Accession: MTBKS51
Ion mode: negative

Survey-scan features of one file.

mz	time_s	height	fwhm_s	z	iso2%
681.516	981	3.4e1	4	-	-
123.903	981	1.9e1	4	-	-
972.492	981	1.3e1	4	-	-
888.679	982	4.3e1	13	-	-
134.862	982	1.9e1	7	-	-
728.501	982	1.8e1	5	-	-
900.693	982	3.0e1	7	-	-
909.719	983	3.4e1	4	-	-
925.229	983	2.1e1	3	-	-
576.427	983	2.0e1	6	-	-
812.363	983	1.8e1	8	-	-
813.357	983	1.8e1	4	-	-
782.402	983	1.8e1	5	-	-
321.213	983	1.4e1	5	-	-
929.650	983	3.8e1	4	-	-
1119.839	983	2.6e1	10	-	-
325.183	983	1.8e1	5	-	-
102.936	983	1.5e1	5	-	-
1149.825	983	1.4e1	4	-	-
639.475	983	1.3e1	3	-	-
918.696	983	1.0e1	3	-	-
712.510	984	3.3e1	3	-	-
482.338	984	3.3e1	9	-	-
184.865	984	1.4e1	4	-	-
686.503	984	4.3e1	10	-	-
899.679	984	3.6e1	3	-	-
132.868	984	2.2e1	6	-	-
939.662	984	1.6e1	4	-	-
737.386	984	1.4e1	4	-	-
509.353	985	5.7e1	3	-	-
714.474	985	4.3e1	8	-	-
221.839	985	3.2e1	7	-	-
910.718	985	2.5e1	5	-	-
125.897	985	1.5e1	3	-	-
143.864	985	1.2e1	5	-	-
930.666	985	2.9e1	3	-	-
249.152	985	1.6e1	6	-	-
977.708	986	1.3e1	4	-	-
457.332	986	7.4e0	4	-	-
485.281	986	4.4e1	16	-	-
1106.809	986	4.2e1	8	-	-
497.329	986	3.6e1	5	-	-
406.268	986	3.1e1	4	-	-
492.102	986	3.0e1	6	-	-
1135.824	987	4.6e1	4	-	-
900.674	987	3.2e1	6	-	-
727.508	987	3.0e1	7	-	-
620.186	987	2.9e1	5	-	-
595.234	987	2.5e1	5	-	-
846.625	988	4.9e1	4	-	-
614.462	988	3.6e1	3	-	-
918.650	988	2.8e1	3	-	-
874.670	988	3.6e1	9	-	-
492.107	988	2.1e1	3	-	-
667.517	988	1.9e1	7	-	-
1065.767	988	1.5e1	4	-	-
141.868	988	1.3e1	8	-	-
932.671	988	1.2e1	4	-	-
236.816	988	1.0e1	5	-	-
136.891	989	5.5e1	38	-	-
1106.829	989	4.7e1	5	-	-
925.222	989	3.3e1	4	-	-
728.509	989	2.7e1	5	-	-
1026.545	989	2.7e1	10	-	-
125.928	989	2.5e1	7	-	-
153.873	989	2.5e1	4	-	-
123.900	989	2.2e1	9	-	-
920.682	989	1.4e1	4	-	-
164.836	990	3.8e1	17	-	-
494.095	990	2.6e1	6	-	-
725.560	990	1.8e1	3	-	-
153.869	990	1.7e1	4	-	-
1253.829	990	9.1e0	4	-	-
101.931	990	3.9e1	29	-	-
511.348	990	2.2e1	5	-	-
409.273	990	1.4e1	6	-	-
549.459	991	4.0e1	7	-	-
494.111	991	2.8e1	6	-	-
686.487	991	2.6e1	5	-	-
614.468	991	5.8e1	5	-	-
713.166	991	4.2e1	7	-	-
874.658	991	3.6e1	6	-	-
1122.863	991	3.1e1	5	-	-
395.254	992	2.1e1	6	-	-
918.671	992	1.9e1	3	-	-
176.839	992	1.3e1	9	-	-
199.803	992	6.4e1	27	-	-
727.489	992	2.1e1	4	-	-
395.267	992	2.0e1	4	-	-
846.605	993	3.9e1	6	-	-
437.336	993	2.8e1	7	-	-
123.905	993	2.2e1	7	-	-
606.188	993	1.8e1	7	-	-
225.801	993	1.6e1	4	-	-
118.900	993	1.5e1	5	-	-
873.671	993	5.9e1	18	-	-
699.506	993	3.8e1	3	-	-
861.608	993	2.6e1	4	-	-
1000.757	993	1.8e1	4	-	-
1133.831	994	5.8e1	4	-	-
576.183	994	4.9e1	4	-	-
325.181	994	1.6e1	6	-	-
1161.855	994	1.2e1	5	-	-
1177.818	994	1.2e1	4	-	-
925.213	994	2.7e1	5	1	-
1050.772	994	2.4e1	4	-	-
178.843	994	2.0e1	4	-	-
1063.801	995	3.2e1	4	-	-
627.429	995	3.0e1	4	-	-
615.462	995	2.3e1	8	-	-
264.161	995	1.3e1	5	-	-
1059.726	995	1.2e1	4	-	-
1253.861	995	1.0e1	6	-	-
1143.836	995	1.0e1	5	-	-
739.446	995	9.2e0	4	-	-
698.498	995	6.0e1	9	-	-
219.844	995	5.2e1	15	-	-
1107.832	995	3.9e1	7	-	-
831.616	995	3.3e1	5	-	-
847.613	995	3.2e1	5	-	-
132.865	995	2.6e1	11	-	-
1118.839	995	2.0e1	9	-	-
937.639	995	1.8e1	4	-	-
797.560	995	1.7e1	4	-	-
406.264	996	3.3e1	10	-	-
549.464	997	2.8e1	5	-	-
201.853	997	2.6e1	5	-	-
125.899	997	2.4e1	4	-	-
615.444	997	1.7e1	4	-	-
479.333	997	3.6e1	2	-	-
101.933	997	3.6e1	4	-	-
494.105	997	2.3e1	10	-	-
1065.755	997	2.1e1	4	-	-
132.871	998	3.2e1	7	-	-
801.594	998	2.1e1	5	-	-
981.739	998	2.0e1	4	-	-
910.733	998	5.3e1	9	-	-
670.493	998	4.9e1	9	-	-
917.683	998	4.4e1	5	-	-
874.677	998	4.0e1	7	-	-
409.288	998	1.8e1	4	-	-
1147.815	999	3.0e1	5	-	-
713.177	999	2.9e1	8	-	-
1161.869	999	1.7e1	6	-	-
184.865	999	1.3e1	6	-	-
775.528	999	1.3e1	5	-	-
773.565	999	4.0e1	4	-	-
925.201	999	2.2e1	5	-	-
264.166	999	1.5e1	5	-	-
575.431	1000	1.7e1	5	-	-
125.930	1000	1.7e1	11	-	-
714.194	1000	1.5e1	4	-	-
222.841	1000	1.0e1	4	-	-
453.334	1000	5.4e1	5	-	-
1063.779	1000	4.7e1	7	-	-
574.424	1000	2.5e1	3	-	-
1153.840	1000	1.4e1	6	-	-
492.103	1001	2.5e1	10	-	-
482.329	1001	2.4e1	6	-	-
797.587	1001	2.1e1	3	-	-
696.510	1001	1.9e1	4	-	-
628.441	1001	1.3e1	3	-	-
1147.831	1001	4.1e1	5	1	-
639.491	1001	1.5e1	5	-	-
997.713	1001	1.0e1	4	-	-
929.687	1002	4.1e1	4	-	-
931.669	1002	3.8e1	6	-	-
727.496	1002	3.7e1	7	-	-
423.330	1002	3.5e1	3	-	-
712.512	1002	3.2e1	5	-	-
802.603	1002	2.0e1	4	-	-
845.617	1002	5.9e1	7	-	-
914.671	1002	2.9e1	7	-	-
1079.799	1002	2.8e1	6	-	-
993.717	1002	2.3e1	4	-	-
877.670	1002	1.4e1	4	-	-
1064.792	1003	4.7e1	4	-	-
1050.779	1003	3.4e1	5	-	-
865.612	1003	1.4e1	4	-	-
1120.825	1003	5.7e1	4	-	-
817.590	1003	4.2e1	6	-	-
510.343	1003	3.6e1	8	-	-
164.838	1003	2.9e1	4	-	-
132.867	1003	2.5e1	5	-	-
713.167	1003	2.0e1	5	-	-
497.335	1003	1.7e1	6	-	-
1122.851	1004	5.3e1	7	-	-
468.336	1004	4.4e1	5	-	-
641.447	1004	2.6e1	5	-	-
153.870	1004	1.5e1	8	-	-
873.662	1004	6.1e1	4	-	-
423.319	1004	3.7e1	7	-	-
135.894	1004	2.5e1	20	-	-
1135.832	1005	5.7e1	14	-	-
466.340	1005	3.4e1	3	-	-
1240.850	1005	1.9e1	4	-	-
123.901	1005	1.8e1	12	-	-
725.526	1005	2.3e1	3	-	-
993.747	1005	2.1e1	5	-	-
1001.782	1005	1.9e1	3	-	-
1150.832	1006	3.2e1	5	1	-
773.581	1006	2.3e1	6	-	-
701.500	1006	2.3e1	4	-	-
574.425	1006	2.2e1	6	-	-
573.435	1006	6.3e1	6	-	-
263.165	1006	6.1e1	5	-	-
1022.760	1006	2.4e1	6	-	-
920.657	1006	2.2e1	5	-	-
629.440	1006	1.9e1	8	-	-
1080.757	1006	1.6e1	6	-	-
693.514	1007	4.2e1	8	-	-
999.757	1007	3.6e1	7	-	-
905.683	1007	1.9e1	6	-	-
847.601	1007	2.6e1	10	-	-
118.899	1007	1.3e1	9	-	-
871.656	1008	5.7e1	11	-	-
481.321	1008	4.9e1	5	-	-
1064.783	1008	4.9e1	5	-	-
889.666	1008	3.7e1	6	-	-
1078.810	1008	3.4e1	6	-	-
921.675	1008	2.5e1	4	-	-
947.643	1008	1.5e1	4	-	-
685.505	1008	6.3e1	6	-	-
144.922	1008	4.2e1	25	-	-
453.328	1008	4.1e1	9	-	-
803.562	1008	3.4e1	4	-	-
135.891	1008	2.4e1	4	-	-
407.260	1008	2.0e1	4	-	-
543.444	1008	1.4e1	5	-	-
824.368	1008	1.2e1	3	-	-
1050.766	1009	4.1e1	3	-	-
144.918	1009	3.1e1	6	-	-
563.420	1009	2.3e1	3	-	-
691.472	1009	1.7e1	4	-	-
714.486	1009	4.5e1	4	-	-
1144.824	1009	2.1e1	8	-	-
184.863	1009	1.4e1	4	-	-
466.334	1010	4.1e1	6	-	-
406.263	1010	3.7e1	5	-	-
885.657	1010	3.6e1	5	1	-
118.902	1010	1.9e1	4	-	-
979.758	1010	1.7e1	4	-	-
1152.808	1010	1.5e1	4	-	-
727.495	1010	4.7e1	6	-	-
1077.784	1010	4.6e1	8	-	-
816.602	1010	3.8e1	6	-	-
817.582	1010	3.6e1	5	-	-
872.656	1010	3.1e1	7	-	-
977.707	1010	3.0e1	2	-	-
719.604	1010	2.2e1	5	-	-
797.585	1010	1.9e1	5	-	-
1089.804	1010	1.5e1	6	-	-
900.676	1011	6.3e1	4	-	-
1122.844	1011	5.3e1	6	-	-
1065.782	1011	3.3e1	9	-	-
694.532	1011	3.2e1	4	-	-
993.714	1011	2.3e1	8	-	-
383.183	1011	2.0e1	2	-	-
994.731	1011	1.8e1	5	-	-
1037.790	1011	1.6e1	6	-	-
929.680	1011	6.2e1	3	1	-
509.337	1011	3.7e1	2	-	-
132.869	1011	3.0e1	5	-	-
875.657	1011	2.3e1	5	-	-
691.530	1011	1.9e1	5	-	-
1067.775	1011	1.9e1	7	-	-
859.615	1012	4.4e1	7	-	-
885.669	1012	4.3e1	8	-	-
1147.835	1012	4.0e1	6	-	-
805.591	1012	3.9e1	4	-	-
527.434	1012	3.9e1	10	-	-
714.508	1012	3.8e1	9	-	-
135.895	1012	3.1e1	3	-	-
830.620	1012	2.9e1	5	-	-
945.677	1012	2.7e1	4	-	-
1035.730	1012	2.3e1	7	-	-
873.651	1013	4.9e1	4	-	-
939.695	1013	3.2e1	5	-	-
234.813	1013	2.7e1	3	-	-
979.725	1013	2.4e1	5	-	-
573.432	1013	6.2e1	5	-	-
1049.789	1013	5.1e1	4	-	-
541.422	1013	5.0e1	8	1	-
1150.831	1013	3.7e1	6	-	-
686.496	1013	3.0e1	7	-	-
1118.812	1013	3.0e1	7	-	-
1162.827	1013	2.2e1	8	-	-
993.731	1013	2.2e1	4	-	-
707.531	1013	2.0e1	5	-	-
245.153	1013	1.6e1	4	-	-
1107.839	1014	6.0e1	8	-	-
846.597	1014	3.8e1	9	-	-
701.498	1014	2.8e1	6	-	-
900.693	1014	5.9e1	14	-	-
911.723	1014	4.7e1	5	-	-
815.602	1014	4.5e1	4	-	-
725.526	1014	4.3e1	11	-	-
927.681	1014	2.4e1	6	-	-
713.173	1014	2.3e1	5	-	-
293.179	1014	2.3e1	10	-	-
1077.806	1015	5.8e1	7	-	-
846.615	1015	4.0e1	10	-	-
533.458	1015	2.7e1	4	-	-
685.493	1015	6.3e1	5	-	-
829.608	1015	5.1e1	10	1	-
885.640	1015	3.0e1	2	-	-
951.709	1015	2.3e1	8	-	-
1081.789	1015	1.7e1	3	-	-
349.242	1015	1.2e1	3	-	-
1064.792	1016	5.5e1	9	-	-
925.222	1016	2.7e1	10	-	-
468.333	1016	2.7e1	4	-	-
1239.898	1016	2.3e1	6	-	-
944.716	1016	1.9e1	4	-	-
859.596	1016	5.9e1	5	1	-
1149.832	1016	5.7e1	11	-	-
452.325	1016	5.2e1	5	-	-
918.684	1016	3.8e1	8	-	-
728.484	1016	1.8e1	5	-	-
480.325	1016	1.2e1	5	-	-
234.819	1017	2.5e1	3	-	-
677.370	1017	1.3e1	6	-	-
1122.862	1017	5.1e1	5	-	-
406.272	1017	4.1e1	17	-	-
523.338	1017	2.9e1	4	-	-
1159.773	1017	1.3e1	4	-	-
931.672	1018	4.4e1	4	-	-
991.728	1018	2.5e1	4	-	-
926.692	1018	1.7e1	5	-	-
1254.879	1018	1.5e1	13	-	-
867.665	1018	1.3e1	6	-	-
885.660	1018	4.2e1	11	1	-
135.896	1018	2.8e1	3	-	-
1177.815	1018	1.8e1	6	-	-
1123.837	1019	3.1e1	4	-	-
713.162	1019	2.5e1	4	3	-
933.664	1019	2.4e1	4	-	-
1051.799	1019	1.9e1	5	-	-
1440.016	1019	2.2e1	8	-	-
1145.820	1019	2.1e1	4	-	-
927.714	1019	1.8e1	5	-	-
573.432	1020	6.0e1	5	-	-
1091.792	1020	2.5e1	6	-	-
485.281	1020	4.7e1	16	-	-
571.377	1020	3.9e1	5	-	-
201.859	1020	3.1e1	5	-	-
818.620	1020	2.2e1	4	-	-
925.206	1020	1.9e1	6	-	-
693.519	1021	1.8e1	4	-	-
637.433	1021	1.7e1	4	-	-
860.590	1021	6.2e1	4	-	-
888.672	1021	4.9e1	10	-	-
846.619	1021	4.7e1	3	-	-
199.849	1022	5.3e1	9	-	-
711.508	1022	4.2e1	8	-	-
1065.754	1022	3.6e1	3	-	-
672.518	1022	2.1e1	3	-	-
1239.882	1022	2.0e1	5	-	-
1179.810	1022	1.4e1	4	-	-
831.597	1022	4.9e1	6	-	-
641.442	1022	3.9e1	7	-	-
1117.819	1022	3.2e1	9	-	-
585.363	1023	5.8e1	5	-	-
406.265	1023	3.8e1	4	-	-
947.671	1023	2.8e1	4	-	-
871.660	1023	2.7e1	4	-	-
1037.792	1023	2.2e1	5	-	-
1038.761	1023	2.2e1	4	-	-
1147.826	1023	5.8e1	13	-	-
845.617	1023	5.8e1	4	-	-
913.670	1023	3.6e1	6	-	-
667.514	1023	3.3e1	8	-	-
713.175	1023	2.9e1	4	3	-
932.674	1023	2.7e1	6	-	-
775.599	1023	2.1e1	4	-	-
1050.791	1024	6.1e1	25	-	-
468.329	1024	5.3e1	6	-	-
918.669	1024	4.8e1	10	-	-
681.519	1024	3.2e1	5	-	-
945.670	1024	2.8e1	3	-	-
629.422	1024	2.7e1	4	-	-
957.671	1024	2.2e1	5	-	-
929.691	1024	5.8e1	5	-	-
627.460	1024	5.0e1	4	-	-
438.338	1024	4.9e1	6	-	-
1005.714	1024	2.2e1	4	-	-
1073.766	1024	1.9e1	6	-	-
198.866	1024	1.6e1	4	-	-
761.621	1024	1.6e1	3	-	-
1078.797	1025	4.7e1	13	-	-
164.833	1025	3.4e1	7	-	-
144.922	1025	5.9e1	42	-	-
714.497	1025	2.9e1	3	-	-
991.718	1025	2.5e1	5	-	-
682.528	1025	2.3e1	5	-	-
997.742	1025	2.2e1	5	-	-
1146.797	1025	1.9e1	5	-	-
1143.813	1026	2.7e1	3	-	-
1439.978	1026	2.4e1	4	-	-
779.610	1026	1.7e1	4	-	-
